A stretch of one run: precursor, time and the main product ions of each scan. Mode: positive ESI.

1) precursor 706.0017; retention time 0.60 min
peak	m/z	norm. int.
1	227.991	71
2	265.939	99
3	404.904	164
4	464.931	71
5	468.269	136
6	499.984	77
7	501.310	89
8	530.907	71
9	557.168	102
10	602.018	102
11	603.026	105
12	644.011	1000
13	645.010	83
14	685.967	74

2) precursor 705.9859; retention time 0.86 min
peak	m/z	norm. int.
1	87.053	97
2	286.936	94
3	288.931	74
4	290.925	74
5	503.022	71
6	518.986	80
7	550.663	83
8	602.016	114
9	611.956	69
10	644.011	1000
11	645.050	74
12	685.974	69
13	703.966	103
14	705.982	357

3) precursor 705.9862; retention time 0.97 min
peak	m/z	norm. int.
1	348.874	78
2	393.965	119
3	394.871	88
4	396.811	68
5	417.964	95
6	518.002	88
7	553.958	68
8	602.027	220
9	637.979	68
10	638.965	78
11	643.921	71
12	644.015	1000
13	649.797	78
14	705.981	390

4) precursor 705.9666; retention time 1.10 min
peak	m/z	norm. int.
1	123.998	64
2	226.983	51
3	413.890	60
4	425.067	53
5	463.022	51
6	538.024	43
7	539.007	58
8	549.973	49
9	583.013	43
10	598.960	49
11	601.921	56
12	602.033	169
13	644.013	1000
14	705.977	334

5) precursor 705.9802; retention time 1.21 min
peak	m/z	norm. int.
1	204.971	58
2	278.926	60
3	491.943	62
4	518.011	125
5	538.009	114
6	582.036	60
7	601.969	60
8	602.053	69
9	629.496	65
10	637.369	58
11	644.007	1000
12	645.010	206
13	645.546	60
14	705.983	542

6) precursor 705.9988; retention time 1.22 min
peak	m/z	norm. int.
1	291.855	63
2	314.812	65
3	336.881	63
4	371.978	83
5	393.965	97
6	396.016	70
7	484.857	70
8	538.016	85
9	582.022	142
10	602.028	191
11	644.007	1000
12	645.007	101
13	667.715	61
14	690.015	67

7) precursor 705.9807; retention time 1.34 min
peak	m/z	norm. int.
1	82.945	84
2	83.056	69
3	288.934	141
4	355.313	74
5	393.981	86
6	455.990	86
7	602.016	178
8	604.004	69
9	637.974	128
10	644.005	1000
11	645.021	116
12	657.393	72
13	677.981	84
14	705.977	479

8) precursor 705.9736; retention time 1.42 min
peak	m/z	norm. int.
1	311.957	44
2	374.877	40
3	432.123	56
4	455.995	67
5	460.845	58
6	532.013	44
7	562.034	65
8	575.077	47
9	602.011	79
10	603.010	43
11	635.952	49
12	643.878	47
13	644.009	1000
14	645.012	62

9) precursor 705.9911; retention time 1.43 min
peak	m/z	norm. int.
1	83.021	54
2	289.945	47
3	374.971	54
4	453.920	59
5	484.745	70
6	507.171	44
7	562.013	60
8	602.023	196
9	604.034	47
10	622.041	50
11	644.009	1000
12	645.018	188
13	677.973	87
14	705.981	257

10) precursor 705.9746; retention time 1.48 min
peak	m/z	norm. int.
1	82.028	91
2	233.003	83
3	246.923	77
4	248.931	74
5	249.962	91
6	399.038	97
7	602.023	224
8	631.864	103
9	643.930	174
10	644.009	1000
11	645.022	159
12	645.388	80
13	685.981	89
14	705.984	729

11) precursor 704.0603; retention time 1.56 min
peak	m/z	norm. int.
1	84.964	81
2	248.978	45
3	491.961	43
4	497.997	58
5	512.854	43
6	555.298	56
7	602.015	154
8	639.395	62
9	644.006	1000
10	645.011	115
11	657.994	53
12	658.359	47
13	685.970	109
14	692.328	43

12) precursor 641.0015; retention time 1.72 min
peak	m/z	norm. int.
1	174.902	258
2	248.911	215
3	291.013	237
4	378.959	226
5	435.012	204
6	442.056	280
7	471.841	269
8	472.773	301
9	582.016	290
10	594.815	290
11	596.003	237
12	602.032	258
13	603.019	882
14	641.005	1000

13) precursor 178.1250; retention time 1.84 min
peak	m/z	norm. int.
1	79.053	58
2	84.961	47
3	91.054	108
4	119.049	142
5	132.006	93
6	132.965	53
7	154.037	50
8	176.087	56
9	178.124	1000

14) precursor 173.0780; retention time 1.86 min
peak	m/z	norm. int.
1	84.958	130
2	116.000	96
3	144.962	72
4	149.940	144
5	149.963	58
6	150.012	86
7	154.966	62
8	173.078	1000

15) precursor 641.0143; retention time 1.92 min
peak	m/z	norm. int.
1	157.130	374
2	214.990	252
3	284.875	287
4	309.957	244
5	348.727	356
6	373.312	244
7	399.124	313
8	487.594	391
9	515.959	287
10	518.929	270
11	549.209	330
12	556.385	252
13	602.025	374
14	641.006	1000

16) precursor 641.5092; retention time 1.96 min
peak	m/z	norm. int.
1	129.067	500
2	155.051	484
3	196.863	468
4	268.969	359
5	369.927	375
6	372.046	859
7	373.946	391
8	517.995	453
9	538.997	484
10	570.923	437
11	601.018	468
12	602.026	906
13	603.026	1000
14	621.023	547

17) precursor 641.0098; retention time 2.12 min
peak	m/z	norm. int.
1	191.961	271
2	279.024	158
3	297.936	136
4	326.211	124
5	378.079	113
6	405.027	141
7	469.131	164
8	484.031	136
9	528.778	141
10	562.012	147
11	582.014	124
12	602.010	412
13	622.305	254
14	641.004	1000

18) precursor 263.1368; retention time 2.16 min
peak	m/z	norm. int.
1	97.876	76
2	120.978	74
3	163.989	91
4	173.012	49
5	218.206	47
6	221.057	64
7	250.949	47
8	261.129	1000
9	263.136	510

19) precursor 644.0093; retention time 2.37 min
peak	m/z	norm. int.
1	149.902	92
2	158.945	66
3	164.934	66
4	381.030	69
5	414.955	69
6	419.983	76
7	482.145	64
8	491.069	71
9	502.166	66
10	556.507	78
11	602.025	255
12	622.041	83
13	641.010	288
14	644.006	1000

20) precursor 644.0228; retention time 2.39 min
peak	m/z	norm. int.
1	191.958	374
2	244.108	482
3	268.092	542
4	382.706	398
5	435.989	398
6	439.895	422
7	455.001	350
8	458.009	470
9	546.960	530
10	550.211	446
11	602.023	1000
12	641.002	771
13	641.497	374
14	642.494	398

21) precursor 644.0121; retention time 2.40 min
peak	m/z	norm. int.
1	254.044	44
2	368.236	68
3	490.882	47
4	510.275	49
5	518.004	40
6	520.093	45
7	521.098	43
8	597.967	70
9	602.021	77
10	623.113	51
11	635.908	52
12	641.005	291
13	641.496	60
14	644.012	1000

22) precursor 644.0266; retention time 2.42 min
peak	m/z	norm. int.
1	189.943	614
2	398.945	659
3	427.060	1000
4	455.986	682
5	472.977	682
6	486.057	795
7	491.552	727
8	549.898	659
9	602.025	636
10	604.025	841
11	640.845	773
12	640.993	977
13	641.026	727
14	641.507	682

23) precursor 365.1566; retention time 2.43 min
peak	m/z	norm. int.
1	182.078	61
2	182.938	32
3	205.099	34
4	243.124	30
5	280.068	30
6	287.891	34
7	312.044	38
8	319.161	38
9	319.194	32
10	321.157	32
11	333.114	39
12	362.898	39
13	363.161	1000
14	365.156	332

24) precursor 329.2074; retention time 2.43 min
peak	m/z	norm. int.
1	87.041	59
2	89.059	882
3	90.061	34
4	107.069	50
5	133.085	1000
6	134.090	62
7	177.112	209
8	178.114	57
9	221.139	122
10	230.094	38
11	237.034	48
12	239.150	48
13	283.172	50
14	327.201	816

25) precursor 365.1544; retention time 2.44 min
peak	m/z	norm. int.
1	75.029	34
2	305.157	101
3	306.146	34
4	347.071	32
5	362.909	35
6	363.163	1000
7	365.160	644

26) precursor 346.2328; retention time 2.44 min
peak	m/z	norm. int.
1	89.059	366
2	90.064	44
3	133.086	444
4	134.090	42
5	177.111	202
6	221.137	65
7	239.151	54
8	327.201	1000
9	328.203	265
10	329.203	55
11	344.225	91

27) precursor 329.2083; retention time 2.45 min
peak	m/z	norm. int.
1	89.059	993
2	90.065	60
3	133.086	946
4	134.090	56
5	135.093	32
6	151.095	37
7	177.112	345
8	178.112	44
9	220.106	35
10	221.138	101
11	239.147	42
12	283.171	110
13	284.182	55
14	327.204	1000

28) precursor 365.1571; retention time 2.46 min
peak	m/z	norm. int.
1	305.158	69
2	363.163	1000
3	365.157	142

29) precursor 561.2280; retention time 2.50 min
peak	m/z	norm. int.
1	232.933	92
2	303.955	76
3	335.194	74
4	353.060	74
5	364.989	92
6	385.119	116
7	392.059	89
8	419.224	87
9	481.181	71
10	481.263	329
11	482.262	129
12	501.210	76
13	543.205	87
14	561.227	1000

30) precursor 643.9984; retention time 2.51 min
peak	m/z	norm. int.
1	138.987	299
2	212.062	263
3	227.139	212
4	250.000	292
5	250.921	190
6	310.824	256
7	369.086	256
8	416.983	226
9	486.958	204
10	542.190	226
11	593.065	234
12	602.019	701
13	641.003	1000
14	641.265	277

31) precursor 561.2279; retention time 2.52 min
peak	m/z	norm. int.
1	132.100	66
2	251.127	62
3	297.047	98
4	376.739	64
5	380.950	59
6	393.190	70
7	427.872	68
8	444.015	76
9	465.109	66
10	474.974	85
11	481.259	278
12	531.104	66
13	543.205	149
14	561.229	1000

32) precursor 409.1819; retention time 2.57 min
peak	m/z	norm. int.
1	133.024	51
2	135.114	43
3	229.020	67
4	251.069	39
5	271.066	39
6	287.148	39
7	292.126	70
8	308.052	48
9	357.236	50
10	363.135	39
11	364.910	39
12	376.975	59
13	407.189	1000
14	409.184	588

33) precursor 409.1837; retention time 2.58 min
peak	m/z	norm. int.
1	207.049	86
2	250.967	40
3	267.162	38
4	274.991	40
5	311.029	36
6	315.115	41
7	317.114	49
8	325.109	51
9	325.989	46
10	367.145	41
11	386.151	41
12	389.176	53
13	407.190	960
14	409.184	1000

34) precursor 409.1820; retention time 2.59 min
peak	m/z	norm. int.
1	349.182	106
2	407.137	69
3	407.189	1000
4	409.183	469

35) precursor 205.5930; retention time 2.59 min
peak	m/z	norm. int.
1	113.036	195
2	139.055	195
3	145.020	274
4	146.106	140
5	149.011	140
6	161.064	1000
7	163.030	384
8	165.044	152
9	167.163	128
10	183.079	805
11	187.023	165
12	189.037	262
13	192.017	146

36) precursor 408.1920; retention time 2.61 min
peak	m/z	norm. int.
1	149.032	33
2	153.992	33
3	163.108	32
4	212.975	35
5	220.884	42
6	246.058	49
7	299.093	33
8	316.880	32
9	319.200	32
10	321.036	40
11	338.203	32
12	349.179	374
13	350.188	70
14	408.194	1000

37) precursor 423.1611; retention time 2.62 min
peak	m/z	norm. int.
1	117.995	76
2	137.027	70
3	251.074	87
4	254.088	68
5	279.093	68
6	283.013	81
7	317.940	70
8	345.003	100
9	363.172	122
10	377.141	76
11	379.162	76
12	380.889	76
13	385.181	68
14	421.165	1000

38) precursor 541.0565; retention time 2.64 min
peak	m/z	norm. int.
1	108.044	41
2	156.012	544
3	157.015	79
4	158.008	39
5	271.032	1000
6	272.032	66
7	273.029	122

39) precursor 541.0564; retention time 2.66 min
peak	m/z	norm. int.
1	92.049	57
2	156.011	414
3	157.016	40
4	158.012	43
5	271.032	1000
6	272.032	135
7	273.027	77

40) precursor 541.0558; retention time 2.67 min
peak	m/z	norm. int.
1	156.012	196
2	157.013	34
3	271.031	1000
4	272.034	125
5	273.027	50
6	406.957	34

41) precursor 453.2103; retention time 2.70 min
peak	m/z	norm. int.
1	142.989	34
2	180.961	52
3	211.124	49
4	271.930	43
5	324.035	46
6	349.174	39
7	363.151	39
8	407.151	58
9	407.187	76
10	410.786	40
11	427.054	48
12	431.012	46
13	451.216	1000
14	453.211	747

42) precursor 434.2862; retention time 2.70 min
peak	m/z	norm. int.
1	89.059	341
2	133.085	440
3	134.089	36
4	177.113	250
5	221.138	92
6	265.162	31
7	327.200	35
8	371.223	38
9	415.254	1000
10	416.259	212
11	417.260	45
12	432.281	349

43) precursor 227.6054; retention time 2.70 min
peak	m/z	norm. int.
1	97.972	337
2	126.045	304
3	139.052	793
4	141.993	391
5	142.966	348
6	145.017	793
7	154.070	478
8	189.048	282
9	192.080	348
10	199.052	282
11	204.065	348
12	205.040	391
13	205.091	1000
14	207.056	489

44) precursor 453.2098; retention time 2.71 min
peak	m/z	norm. int.
1	86.094	35
2	240.020	33
3	306.187	33
4	314.100	37
5	377.129	35
6	382.447	37
7	393.212	48
8	403.822	36
9	416.114	36
10	428.895	33
11	430.991	33
12	451.091	34
13	451.214	1000
14	453.212	957

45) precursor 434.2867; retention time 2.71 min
peak	m/z	norm. int.
1	89.059	325
2	133.085	425
3	177.112	208
4	221.138	73
5	265.165	42
6	327.201	40
7	371.228	38
8	415.254	1000
9	416.258	194
10	417.263	56
11	432.281	296

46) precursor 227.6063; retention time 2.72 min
peak	m/z	norm. int.
1	117.939	330
2	124.990	286
3	139.058	440
4	142.044	363
5	145.017	264
6	161.013	308
7	161.068	462
8	163.942	352
9	181.951	363
10	182.071	363
11	183.078	1000
12	205.098	571
13	207.055	824
14	208.069	297

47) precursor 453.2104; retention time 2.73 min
peak	m/z	norm. int.
1	393.210	99
2	451.216	1000
3	453.214	199

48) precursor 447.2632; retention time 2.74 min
peak	m/z	norm. int.
1	89.061	230
2	103.039	530
3	133.085	515
4	147.069	86
5	177.111	180
6	207.120	138
7	221.140	101
8	235.117	86
9	313.186	92
10	335.131	79
11	393.209	176
12	429.113	102
13	429.231	1000
14	430.249	311

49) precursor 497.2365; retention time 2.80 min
peak	m/z	norm. int.
1	89.055	72
2	131.028	60
3	143.082	63
4	152.060	75
5	161.126	97
6	219.952	87
7	295.748	68
8	343.192	68
9	383.048	72
10	394.417	87
11	410.058	75
12	436.850	65
13	495.242	1000
14	497.234	640

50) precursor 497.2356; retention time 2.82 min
peak	m/z	norm. int.
1	132.082	31
2	309.911	29
3	335.047	45
4	437.233	49
5	438.773	34
6	442.371	43
7	451.199	47
8	452.191	31
9	456.906	45
10	463.036	39
11	479.258	37
12	493.104	34
13	495.243	915
14	497.235	1000

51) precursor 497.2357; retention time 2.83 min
peak	m/z	norm. int.
1	437.239	98
2	495.241	1000
3	497.242	173

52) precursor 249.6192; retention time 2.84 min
peak	m/z	norm. int.
1	129.969	308
2	139.051	410
3	161.010	282
4	174.072	500
5	185.073	243
6	189.039	513
7	196.095	308
8	205.090	782
9	225.064	436
10	226.979	243
11	227.104	641
12	233.069	1000
13	236.007	308

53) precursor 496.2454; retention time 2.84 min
peak	m/z	norm. int.
1	268.102	25
2	278.016	32
3	354.342	28
4	390.936	23
5	401.152	50
6	434.031	33
7	437.238	424
8	438.238	85
9	439.241	75
10	444.754	29
11	496.243	1000

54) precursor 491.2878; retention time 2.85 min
peak	m/z	norm. int.
1	89.058	398
2	103.037	166
3	122.105	98
4	133.085	639
5	177.109	232
6	221.139	143
7	235.117	237
8	279.143	191
9	353.214	120
10	411.227	91
11	437.232	438
12	473.262	1000
13	474.270	203
14	491.284	247

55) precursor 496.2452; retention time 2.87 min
peak	m/z	norm. int.
1	186.070	74
2	206.075	51
3	231.061	72
4	233.088	59
5	250.895	47
6	355.166	47
7	423.225	51
8	435.219	84
9	437.233	531
10	438.237	119
11	439.797	61
12	472.577	57
13	493.673	66
14	496.246	1000

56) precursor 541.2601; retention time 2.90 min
peak	m/z	norm. int.
1	128.060	50
2	203.102	46
3	233.111	51
4	254.838	46
5	342.068	48
6	408.113	43
7	442.144	50
8	483.119	50
9	483.957	55
10	497.229	50
11	500.222	43
12	528.542	55
13	539.267	927
14	541.263	1000

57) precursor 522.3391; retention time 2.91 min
peak	m/z	norm. int.
1	89.059	413
2	133.085	432
3	177.112	234
4	221.138	70
5	309.190	31
6	459.280	38
7	503.306	1000
8	504.310	218
9	505.314	49
10	520.332	872
11	522.338	59

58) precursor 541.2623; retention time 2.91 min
peak	m/z	norm. int.
1	481.265	74
2	482.268	31
3	489.756	32
4	539.268	1000
5	541.265	515

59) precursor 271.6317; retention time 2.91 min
peak	m/z	norm. int.
1	119.084	234
2	133.091	253
3	153.055	202
4	174.074	202
5	183.081	240
6	193.013	222
7	207.056	544
8	218.092	215
9	227.105	664
10	233.072	658
11	237.059	196
12	240.113	202
13	249.116	1000
14	251.082	475

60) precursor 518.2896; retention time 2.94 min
peak	m/z	norm. int.
1	87.042	111
2	89.059	365
3	133.085	651
4	177.110	120
5	191.088	59
6	221.138	77
7	235.118	114
8	265.162	48
9	459.287	57
10	503.225	52
11	503.303	1000
12	504.313	254
13	505.323	49
14	518.294	117

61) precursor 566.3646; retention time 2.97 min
peak	m/z	norm. int.
1	89.060	329
2	133.085	333
3	177.111	114
4	221.142	57
5	547.334	642
6	548.334	188
7	549.335	51
8	564.359	1000
9	566.363	59

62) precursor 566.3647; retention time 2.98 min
peak	m/z	norm. int.
1	87.044	32
2	89.059	282
3	133.085	354
4	177.113	124
5	221.137	50
6	547.331	674
7	548.336	155
8	549.343	36
9	564.358	1000
10	566.366	68

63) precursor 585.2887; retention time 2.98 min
peak	m/z	norm. int.
1	145.094	34
2	265.946	46
3	285.040	39
4	291.035	47
5	368.041	30
6	488.487	52
7	489.764	44
8	525.290	30
9	526.299	49
10	539.258	60
11	558.004	65
12	583.292	1000
13	585.291	662

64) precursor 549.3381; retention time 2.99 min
peak	m/z	norm. int.
1	89.059	879
2	131.069	54
3	133.085	961
4	134.088	77
5	175.094	69
6	177.111	526
7	178.115	49
8	221.137	148
9	265.164	95
10	309.194	72
11	353.217	62
12	459.282	45
13	547.332	1000
14	549.339	51

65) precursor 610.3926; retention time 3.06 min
peak	m/z	norm. int.
1	87.043	35
2	89.060	324
3	131.070	43
4	133.086	260
5	177.111	103
6	221.137	30
7	591.358	507
8	592.363	128
9	593.368	38
10	608.386	1000
11	610.393	61

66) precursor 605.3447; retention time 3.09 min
peak	m/z	norm. int.
1	87.043	258
2	89.060	971
3	103.043	258
4	133.084	373
5	175.095	348
6	177.109	290
7	218.114	197
8	239.156	290
9	265.158	258
10	301.090	136
11	467.230	140
12	503.303	244
13	591.363	1000
14	593.364	147

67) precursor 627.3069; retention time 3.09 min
peak	m/z	norm. int.
1	208.952	87
2	239.168	78
3	247.938	107
4	249.903	74
5	268.936	80
6	292.937	71
7	432.814	114
8	542.012	217
9	569.316	420
10	570.324	174
11	623.036	136
12	624.033	1000
13	624.379	118
14	625.054	270

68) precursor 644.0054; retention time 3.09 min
peak	m/z	norm. int.
1	133.084	92
2	173.029	123
3	301.136	126
4	333.929	109
5	411.113	99
6	532.084	96
7	539.294	113
8	601.978	106
9	602.024	375
10	640.997	205
11	641.292	471
12	641.516	150
13	642.301	256
14	644.011	1000

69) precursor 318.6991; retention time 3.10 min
peak	m/z	norm. int.
1	80.054	119
2	89.059	1000
3	102.070	164
4	124.081	171
5	133.085	921
6	134.093	81
7	146.094	99
8	155.099	356
9	177.114	386
10	178.114	67
11	221.137	107
12	240.166	57
13	308.170	49
14	317.142	137

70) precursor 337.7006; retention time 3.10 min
peak	m/z	norm. int.
1	89.060	1000
2	133.085	369
3	134.088	140
4	144.073	296
5	145.018	289
6	163.027	126
7	166.090	455
8	177.116	179
9	207.056	166
10	232.128	126
11	233.071	233
12	240.107	156
13	315.153	289
14	336.139	140

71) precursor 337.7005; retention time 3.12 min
peak	m/z	norm. int.
1	89.059	755
2	133.088	941
3	139.056	370
4	144.077	733
5	166.089	681
6	177.112	711
7	181.036	452
8	188.104	1000
9	189.043	370
10	210.108	807
11	221.142	430
12	251.078	355
13	315.161	444
14	321.127	489

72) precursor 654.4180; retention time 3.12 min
peak	m/z	norm. int.
1	87.043	33
2	89.059	264
3	133.085	260
4	177.113	129
5	635.384	338
6	636.388	104
7	637.394	35
8	652.411	1000
9	654.414	65

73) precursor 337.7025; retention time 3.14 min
peak	m/z	norm. int.
1	89.059	1000
2	129.050	243
3	133.085	432
4	160.056	311
5	166.089	520
6	188.099	264
7	197.095	290
8	205.091	223
9	205.206	236
10	210.119	311
11	292.131	230
12	293.890	243
13	315.160	540
14	331.179	270

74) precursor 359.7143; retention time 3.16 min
peak	m/z	norm. int.
1	89.059	884
2	133.086	1000
3	144.078	467
4	163.027	337
5	166.088	485
6	177.115	232
7	188.101	493
8	207.059	196
9	210.117	337
10	232.129	333
11	340.206	192
12	340.713	196
13	351.197	395
14	352.699	243

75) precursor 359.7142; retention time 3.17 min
peak	m/z	norm. int.
1	89.058	928
2	90.061	243
3	133.087	725
4	144.078	406
5	166.089	1000
6	177.110	305
7	188.103	404
8	207.055	211
9	210.115	287
10	232.130	302
11	254.140	198
12	276.154	149
13	337.173	369
14	341.719	139

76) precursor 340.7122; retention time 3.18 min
peak	m/z	norm. int.
1	80.054	249
2	89.060	1000
3	90.060	117
4	102.067	282
5	124.080	223
6	133.085	764
7	142.090	90
8	155.099	188
9	168.106	93
10	173.111	58
11	177.112	593
12	200.127	93
13	221.134	130
14	223.146	62

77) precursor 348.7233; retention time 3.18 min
peak	m/z	norm. int.
1	80.053	184
2	89.060	1000
3	133.085	233
4	134.100	119
5	144.074	160
6	155.096	342
7	166.090	165
8	175.095	127
9	177.111	501
10	199.125	125
11	217.107	114
12	221.137	144
13	254.141	154
14	265.170	117

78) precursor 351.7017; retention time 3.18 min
peak	m/z	norm. int.
1	89.058	855
2	116.993	101
3	133.086	1000
4	144.053	107
5	144.077	630
6	153.075	109
7	166.090	772
8	177.112	444
9	188.103	470
10	212.911	109
11	221.143	180
12	236.145	118
13	237.033	104
14	329.189	163

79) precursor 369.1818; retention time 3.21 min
peak	m/z	norm. int.
1	79.016	89
2	89.059	183
3	100.969	65
4	164.106	96
5	194.081	72
6	207.046	80
7	215.002	70
8	228.063	84
9	230.089	106
10	251.085	67
11	271.935	67
12	354.675	72
13	358.195	104
14	369.177	1000

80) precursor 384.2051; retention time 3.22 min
peak	m/z	norm. int.
1	89.060	74
2	133.086	45
3	144.077	58
4	165.054	25
5	207.052	26
6	210.122	40
7	211.119	35
8	232.128	34
9	305.212	24
10	373.213	35
11	381.195	38
12	381.709	30
13	382.197	41
14	384.203	1000

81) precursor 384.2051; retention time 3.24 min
peak	m/z	norm. int.
1	89.059	157
2	90.061	30
3	129.052	21
4	133.088	44
5	144.078	83
6	166.090	94
7	188.107	35
8	210.121	49
9	232.131	28
10	263.077	21
11	373.713	42
12	381.697	69
13	382.195	26
14	384.205	1000

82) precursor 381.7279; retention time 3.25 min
peak	m/z	norm. int.
1	89.060	1000
2	90.063	122
3	133.085	435
4	166.089	304
5	177.114	232
6	188.102	180
7	210.116	307
8	221.145	107
9	232.132	154
10	240.015	139
11	331.175	110
12	337.192	116
13	359.182	177
14	373.215	278

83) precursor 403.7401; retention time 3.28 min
peak	m/z	norm. int.
1	89.058	876
2	90.063	112
3	133.086	1000
4	144.076	322
5	155.099	168
6	166.088	217
7	177.113	324
8	188.102	461
9	210.118	436
10	221.133	154
11	232.130	149
12	254.144	192
13	384.734	135
14	395.227	768

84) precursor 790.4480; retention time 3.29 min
peak	m/z	norm. int.
1	133.087	39
2	211.128	33
3	281.134	36
4	329.071	31
5	355.142	33
6	379.148	29
7	415.140	32
8	595.233	47
9	608.018	30
10	666.007	31
11	763.470	36
12	786.512	62
13	787.493	37
14	790.452	1000

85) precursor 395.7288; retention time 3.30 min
peak	m/z	norm. int.
1	89.058	1000
2	90.063	92
3	133.085	626
4	144.076	244
5	166.091	289
6	177.112	133
7	188.105	138
8	210.051	61
9	210.112	66
10	254.149	142
11	305.066	61
12	361.824	118
13	375.200	68
14	393.205	77

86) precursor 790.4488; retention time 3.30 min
peak	m/z	norm. int.
1	282.020	37
2	323.194	37
3	371.901	42
4	541.124	40
5	559.249	36
6	692.132	41
7	729.281	37
8	730.265	47
9	748.128	43
10	778.985	47
11	781.453	51
12	786.504	36
13	787.300	36
14	790.451	1000

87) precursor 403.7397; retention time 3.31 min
peak	m/z	norm. int.
1	89.059	707
2	133.086	1000
3	144.078	411
4	166.093	213
5	177.114	303
6	188.105	494
7	210.117	298
8	221.142	206
9	232.130	354
10	254.138	331
11	381.195	286
12	384.240	178
13	384.740	266
14	395.233	399

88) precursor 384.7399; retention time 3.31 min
peak	m/z	norm. int.
1	80.055	115
2	87.042	122
3	89.059	1000
4	102.068	296
5	124.082	279
6	125.086	87
7	133.085	599
8	146.095	152
9	155.099	340
10	168.106	91
11	177.112	311
12	199.125	203
13	221.140	148
14	368.078	78

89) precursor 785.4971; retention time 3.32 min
peak	m/z	norm. int.
1	89.059	1000
2	133.088	588
3	180.097	259
4	206.085	221
5	347.999	282
6	373.129	214
7	378.925	214
8	411.787	237
9	421.006	305
10	707.131	252
11	767.461	901
12	768.481	237
13	771.080	313
14	785.504	893

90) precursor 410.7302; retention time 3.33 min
peak	m/z	norm. int.
1	89.060	376
2	90.064	103
3	103.036	251
4	133.084	331
5	159.056	120
6	188.104	151
7	210.102	148
8	235.121	125
9	314.314	117
10	387.078	194
11	402.481	142
12	409.098	111
13	409.146	1000
14	409.193	225

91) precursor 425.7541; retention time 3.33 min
peak	m/z	norm. int.
1	89.059	1000
2	133.087	718
3	144.077	823
4	166.091	282
5	175.095	177
6	188.102	625
7	210.114	270
8	232.132	160
9	254.144	337
10	303.146	218
11	341.197	151
12	417.245	535
13	417.745	250
14	423.196	145

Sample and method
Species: Homo sapiens
Instrument: maXis impact HD
Preparation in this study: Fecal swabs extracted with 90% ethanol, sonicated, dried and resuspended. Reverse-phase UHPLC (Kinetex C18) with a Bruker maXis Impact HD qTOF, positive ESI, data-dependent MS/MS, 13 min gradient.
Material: stool (fecal swab)
Method: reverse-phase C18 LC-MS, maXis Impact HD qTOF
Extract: 90% ethanol-water
Study: American Gut Phase 1 - Metabolomics
MassIVE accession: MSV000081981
